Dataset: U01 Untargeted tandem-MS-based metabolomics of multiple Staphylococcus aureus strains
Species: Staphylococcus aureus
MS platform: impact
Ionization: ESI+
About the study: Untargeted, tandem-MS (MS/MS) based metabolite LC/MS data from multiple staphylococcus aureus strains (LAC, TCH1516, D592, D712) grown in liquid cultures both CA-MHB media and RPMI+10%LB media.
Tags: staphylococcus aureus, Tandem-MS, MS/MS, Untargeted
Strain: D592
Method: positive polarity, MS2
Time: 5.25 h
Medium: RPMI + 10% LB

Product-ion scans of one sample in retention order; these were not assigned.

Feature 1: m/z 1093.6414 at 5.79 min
Peak m/z     Abundance
-------------------------
199.107      90
200.128      38
227.100      211
229.118      84
247.129      44
308.196      32
326.168      37
342.178      50
344.184      999
345.144      36
345.188      141
409.229      37
454.239      62
455.249      60
472.239      104
472.291      62
583.328      287
584.333      103
638.349      102
639.351      37
682.400      39
764.447      32
829.452      35
865.482      78
866.494      43
867.482      41
926.512      447
927.505      219
928.527      69
1025.573     46
1026.603     34
1032.611     86
1033.622     43
1033.678     31

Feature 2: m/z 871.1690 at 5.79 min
Peak m/z     Abundance
-------------------------
169.135      96
197.130      88
198.126      98
199.107      224
226.121      164
227.104      492
228.115      67
229.120      158
247.135      68
296.213      110
314.193      71
326.173      112
340.155      171
342.189      126
344.188      999
345.187      173
346.186      71
357.183      71
427.280      73
453.264      219
454.272      126
455.273      172
456.266      81
472.316      78
537.300      69
540.266      84
555.315      84
583.331      549
584.328      217
635.394      81
636.319      111
638.357      130
653.349      228
653.389      275
654.357      109
654.402      93

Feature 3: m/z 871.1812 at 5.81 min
Peak m/z     Abundance
-------------------------
197.126      78
199.106      156
226.116      150
227.105      409
229.117      137
230.118      70
247.126      90
296.197      117
340.165      146
342.183      146
344.182      999
345.186      179
358.209      67
425.238      81
427.269      60
453.250      227
454.244      79
455.259      178
472.290      123
473.284      67
522.274      63
537.302      80
540.281      83
545.813      70
555.323      76
583.330      474
584.333      184
620.338      91
635.366      86
636.364      83
638.348      145
639.357      81
653.369      323
654.384      82
682.386      59
834.460      81

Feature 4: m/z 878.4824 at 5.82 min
Peak m/z     Abundance
-------------------------
169.135      258
173.131      150
197.109      127
197.133      188
199.101      256
227.108      546
229.124      240
230.126      171
247.131      154
296.211      130
340.147      221
342.189      170
344.200      999
345.213      438
425.213      165
425.247      208
453.214      127
453.268      233
454.294      136
455.277      328
472.287      200
473.301      384
537.273      162
537.336      161
583.301      316
584.339      265
638.354      250
638.394      177
653.318      205
653.412      374
654.327      149
654.372      128
654.413      207
763.930      138
763.982      235
764.512      271

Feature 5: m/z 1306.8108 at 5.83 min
Peak m/z     Abundance
-------------------------
199.101      99
227.105      200
247.138      67
340.166      87
342.183      111
344.106      80
344.183      999
344.254      134
345.179      273
453.253      234
454.233      146
455.262      151
472.247      203
522.269      91
540.264      72
540.293      69
555.324      76
583.334      468
583.411      73
584.333      130
585.336      86
635.345      138
636.322      101
638.313      86
653.370      522
654.369      143
682.403      70
926.511      852
926.675      120
927.508      583
928.480      183
928.508      168
1025.583     113
1032.559     82
1032.625     103
1033.626     102

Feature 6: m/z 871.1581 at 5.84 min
Peak m/z     Abundance
-------------------------
169.139      149
197.125      143
199.097      256
226.116      142
227.105      478
228.108      128
229.102      172
245.113      162
326.154      127
340.133      184
340.169      216
342.159      188
342.206      132
344.175      999
345.153      190
345.194      237
453.184      131
453.218      195
453.275      192
454.258      138
455.231      217
455.267      206
455.291      226
472.260      147
583.302      395
583.355      586
584.309      201
584.358      252
635.357      132
636.361      160
638.330      152
638.362      181
653.328      245
653.376      294
654.384      147
834.509      124

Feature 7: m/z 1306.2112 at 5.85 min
Peak m/z     Abundance
-------------------------
227.099      162
228.097      90
229.089      80
247.106      85
340.134      84
342.166      82
344.175      999
344.219      330
345.174      191
346.160      83
425.223      98
453.252      141
454.230      76
472.222      112
472.281      211
522.261      97
540.290      98
555.332      89
583.266      152
583.306      296
583.405      97
584.228      85
584.310      223
635.360      120
636.338      78
638.305      104
653.348      383
654.329      139
654.367      110
926.471      559
926.514      652
927.509      453
927.624      160
928.383      91
928.498      170
1033.638     116

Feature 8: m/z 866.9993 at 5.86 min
Peak m/z     Abundance
-------------------------
120.071      65
169.130      66
197.124      109
199.105      149
200.132      74
200.150      73
226.118      141
227.097      209
245.120      191
247.124      68
296.186      87
340.156      99
342.175      138
344.180      340
345.175      81
358.211      121
360.172      78
376.210      70
376.239      132
409.241      69
453.265      107
455.256      89
472.286      135
473.195      98
473.272      999
474.278      295
519.281      73
537.301      83
572.327      69
572.355      78
583.324      151
621.348      81
636.363      86
638.353      261
653.265      69
653.349      108

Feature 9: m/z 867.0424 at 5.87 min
Peak m/z     Abundance
-------------------------
197.121      124
199.113      77
217.135      95
227.104      94
229.117      103
245.127      155
245.163      84
247.165      78
279.176      99
340.154      96
342.177      127
344.176      278
344.232      104
360.184      94
376.238      182
376.299      86
377.213      93
409.244      100
453.258      134
455.259      80
455.293      93
473.280      999
474.267      378
475.248      89
514.267      80
519.330      85
531.296      78
537.239      88
537.339      91
545.811      74
572.336      113
583.320      110
638.351      107
638.399      226
639.347      80
653.341      108

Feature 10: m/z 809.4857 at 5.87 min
Peak m/z     Abundance
-------------------------
120.074      83
138.049      34
167.121      59
183.152      36
197.116      46
211.145      49
217.129      78
245.123      174
279.170      90
296.202      54
308.187      32
340.168      34
342.182      115
376.221      164
391.233      44
401.736      33
409.261      50
412.268      33
418.204      39
455.258      36
473.277      999
474.280      228
475.291      79
522.243      31
523.830      45
524.342      36
537.315      40
560.252      39
572.346      37
594.356      31
622.389      62
638.345      52
639.365      40
751.445      108
752.464      60
806.361      59

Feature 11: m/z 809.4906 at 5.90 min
Peak m/z     Abundance
-------------------------
173.062      32
195.115      57
211.147      45
215.142      34
217.134      43
229.155      67
244.132      54
245.127      132
279.175      72
298.183      36
308.200      37
315.188      34
326.208      52
342.188      114
344.184      37
347.869      33
359.158      42
360.193      118
361.190      73
369.201      47
376.228      162
377.226      37
378.103      35
409.247      54
428.219      32
473.280      999
474.283      298
475.304      59
572.355      52
573.355      61
620.324      47
620.359      50
623.410      36
640.371      58
717.399      33
751.457      57

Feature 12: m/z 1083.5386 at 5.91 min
Peak m/z     Abundance
-------------------------
183.146      444
215.139      348
227.096      345
227.174      455
245.115      683
284.102      419
297.147      494
326.204      398
335.190      363
337.227      480
344.175      561
365.226      359
382.205      345
395.274      380
473.279      999
474.277      647
522.319      398
528.313      345
572.283      544
586.329      437
609.340      657
671.774      348
676.349      423
676.398      359
677.379      395
719.346      753
731.291      348
761.391      434
812.442      356
839.433      711
926.478      370
1019.959     359
1055.563     924
1065.522     633
1066.028     363
1068.035     498

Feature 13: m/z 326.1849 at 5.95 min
Peak m/z     Abundance
-------------------------
135.089      999
136.097      213
161.107      41
176.131      45
178.145      33
179.154      75
250.089      34
252.108      51
265.117      40
308.175      106
309.180      34

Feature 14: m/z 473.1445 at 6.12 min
Peak m/z     Abundance
-------------------------
119.085      62
163.064      75
175.197      69
186.093      78
199.066      69
213.087      71
256.098      64
270.208      73
356.139      71
358.168      54
369.177      73
409.174      812
410.171      225
455.295      59
471.120      131
473.141      999

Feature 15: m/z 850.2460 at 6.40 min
Peak m/z     Abundance
-------------------------
167.053      97
223.062      160
224.060      49
225.044      39
225.070      41
267.000      58
281.051      112
285.012      170
297.074      102
299.052      134
300.064      112
301.056      34
341.019      121
342.009      42
343.014      36
355.069      999
356.069      320
357.067      186
358.070      63
358.995      45
359.024      194
360.029      57
361.019      48
371.099      402
372.104      139
373.087      52
415.024      72
416.040      35
429.085      293
430.091      56
431.092      35
444.240      35
445.124      61
503.118      92
504.100      41
553.411      36

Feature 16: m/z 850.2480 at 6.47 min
Peak m/z     Abundance
-------------------------
149.041      61
167.057      103
223.062      235
224.064      34
225.046      111
266.994      90
268.010      33
281.049      120
283.045      42
285.007      103
297.085      120
299.061      261
300.061      68
301.062      80
341.014      126
342.004      43
343.020      33
355.071      999
356.069      228
357.069      165
359.030      245
360.028      209
371.102      384
372.101      41
373.070      59
373.103      46
415.036      34
429.091      183
430.094      86
431.082      84
445.127      153
446.143      46
489.058      39
503.076      43
503.113      41
504.106      50

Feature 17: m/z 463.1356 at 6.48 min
Peak m/z     Abundance
-------------------------
149.044      62
167.057      81
169.033      40
207.030      297
208.034      42
209.008      38
209.022      54
223.033      51
223.063      589
224.065      122
224.985      37
225.042      999
226.009      41
226.042      195
227.033      93
227.065      41
265.027      33
266.996      160
267.996      55
281.051      454
282.052      186
283.041      109
284.030      48
284.057      49
285.012      113
285.980      36
297.081      39
299.061      948
300.061      258
301.059      102
355.068      138

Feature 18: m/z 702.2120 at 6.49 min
Peak m/z     Abundance
-------------------------
149.042      89
167.057      57
207.029      56
223.060      437
224.060      118
225.042      210
266.996      131
281.049      229
285.008      257
286.007      61
297.083      143
299.058      423
300.060      95
301.058      56
341.016      173
342.020      47
343.015      39
355.068      999
356.069      302
357.065      209
359.027      368
360.021      113
361.025      62
371.101      253
372.101      103
373.092      67
429.089      194
430.087      81
431.087      101
445.117      92
446.116      46

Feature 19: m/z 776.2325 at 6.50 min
Peak m/z     Abundance
-------------------------
147.061      45
149.043      47
167.054      34
207.026      41
221.084      34
223.060      276
224.057      44
225.042      148
267.000      40
281.048      261
285.008      131
297.076      98
299.060      341
300.059      80
301.051      79
341.013      94
342.016      45
343.012      35
355.067      999
356.068      324
357.065      151
359.026      304
360.025      109
361.019      69
371.101      292
372.099      105
373.087      76
415.032      56
429.086      241
430.086      84
431.093      37
445.112      72
446.121      34
447.108      32

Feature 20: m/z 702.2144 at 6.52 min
Peak m/z     Abundance
-------------------------
149.044      100
167.053      76
207.028      75
223.061      542
224.061      35
225.040      221
226.042      53
267.000      105
267.999      43
281.048      248
282.050      43
283.048      44
285.008      251
286.007      121
297.082      97
298.085      30
299.060      472
300.062      109
301.055      92
341.014      284
342.019      84
343.008      36
355.068      999
356.068      385
357.064      188
358.069      40
359.026      433
360.029      94
361.029      42
371.101      259
372.103      58
373.088      70
429.088      230
430.090      100
445.116      67
446.127      30

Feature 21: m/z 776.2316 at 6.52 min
Peak m/z     Abundance
-------------------------
149.044      88
167.053      36
221.081      47
223.061      352
224.063      80
225.042      104
239.091      43
267.000      77
281.047      185
282.051      54
283.042      39
285.008      201
286.008      62
297.081      74
299.058      490
300.058      107
341.017      136
342.014      95
355.068      999
356.020      46
356.065      450
357.064      212
359.026      290
360.023      86
361.026      45
371.100      336
372.103      98
373.082      46
415.040      46
429.088      269
430.086      90
431.091      63
445.117      98
446.109      48
447.113      39
503.100      38

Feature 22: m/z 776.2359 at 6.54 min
Peak m/z     Abundance
-------------------------
147.065      45
149.043      53
167.054      89
223.061      272
224.061      74
225.042      97
239.093      36
266.998      68
281.049      175
282.046      36
285.007      221
286.006      32
297.079      157
299.059      433
300.060      116
301.064      88
303.018      42
341.013      154
342.012      71
343.014      71
355.067      999
356.068      372
357.065      205
359.025      367
360.022      65
361.032      37
371.100      317
372.102      95
373.091      83
415.028      57
429.090      311
430.084      87
431.090      50
445.118      71
446.121      49
503.099      48

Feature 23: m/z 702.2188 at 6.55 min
Peak m/z     Abundance
-------------------------
125.092      45
133.007      49
149.041      67
167.058      71
189.111      47
207.034      120
223.060      446
225.040      160
239.049      48
267.009      95
267.993      54
281.052      222
282.048      37
285.008      325
287.004      37
297.081      94
299.059      399
300.059      83
301.051      66
303.012      67
341.018      220
342.014      86
343.022      54
355.068      999
356.067      385
357.062      148
359.024      227
360.021      98
361.027      54
371.100      231
372.101      130
373.083      85
429.088      172
430.088      48
433.079      36
445.120      98

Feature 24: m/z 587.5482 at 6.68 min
Peak m/z     Abundance
-------------------------
139.111      41
185.086      38
193.088      37
227.128      41
271.119      36
308.998      35
373.968      43
398.971      40
433.973      33
455.984      49
475.973      32
558.013      128
584.997      39
585.532      33
587.540      999

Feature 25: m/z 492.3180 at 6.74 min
Peak m/z     Abundance
-------------------------
107.054      49
251.045      317
307.107      719
308.108      104
309.113      38
363.167      999
364.139      45
364.172      209
413.315      45
419.170      60
419.226      303
420.139      33
420.220      63
475.267      47
476.309      61
490.124      36

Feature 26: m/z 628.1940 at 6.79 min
Peak m/z     Abundance
-------------------------
149.041      53
167.054      92
207.030      78
223.061      507
224.061      115
225.040      305
226.039      63
266.997      173
267.999      59
268.974      37
281.049      212
282.049      85
283.044      40
285.007      389
286.008      73
287.011      49
297.080      67
299.062      386
300.059      83
301.054      73
303.020      47
341.014      123
342.017      33
343.014      36
355.067      999
356.070      361
357.064      217
359.024      190
360.023      51
361.021      33
371.097      196
372.104      44
373.085      58
429.086      99
430.092      38
445.117      42

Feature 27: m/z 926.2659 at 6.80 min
Peak m/z     Abundance
-------------------------
149.046      58
167.052      52
221.082      42
223.061      189
224.056      55
225.049      43
266.997      56
281.051      101
282.051      44
285.012      111
287.004      38
297.077      102
299.060      264
300.055      32
301.058      31
341.015      152
342.009      39
343.009      58
355.068      999
356.070      288
357.065      166
358.064      61
359.023      220
360.023      110
361.020      43
371.099      316
372.105      150
373.094      95
374.102      32
416.041      37
429.086      243
430.085      130
431.085      46
445.128      91
446.114      93
503.113      33

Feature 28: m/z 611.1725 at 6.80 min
Peak m/z     Abundance
-------------------------
157.875      65
167.053      151
176.052      69
207.031      155
221.082      135
223.062      174
224.059      127
225.038      274
239.108      109
267.001      125
267.987      74
282.280      122
284.982      89
285.013      193
295.311      93
299.068      255
301.050      98
304.027      63
310.310      131
311.305      66
323.312      95
324.296      67
341.026      76
344.982      70
355.069      999
356.013      77
356.066      269
357.069      377
359.033      135
371.107      131
373.072      99
400.993      73
419.001      74
429.078      166
430.080      70
609.482      69

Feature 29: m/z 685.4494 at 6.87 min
Peak m/z     Abundance
-------------------------
162.056      412
167.057      391
171.106      336
217.144      348
221.088      901
222.092      408
223.049      361
225.034      574
226.047      476
227.036      438
239.994      348
264.093      408
282.273      425
285.007      485
286.006      408
300.081      357
341.009      731
342.023      395
355.058      701
356.076      565
357.053      416
359.020      960
360.016      366
361.030      518
371.115      514
400.964      361
400.988      408
429.081      816
430.081      999
483.350      451
489.055      531
505.601      421
511.400      366
519.244      348
559.544      416
608.411      391

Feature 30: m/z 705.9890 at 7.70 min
Peak m/z     Abundance
-------------------------
330.849      49
362.976      54
390.860      52
467.547      60
485.933      60
497.462      59
528.889      46
557.542      51
602.002      72
622.019      129
644.009      999
645.009      115
646.026      54
686.918      50
705.978      83
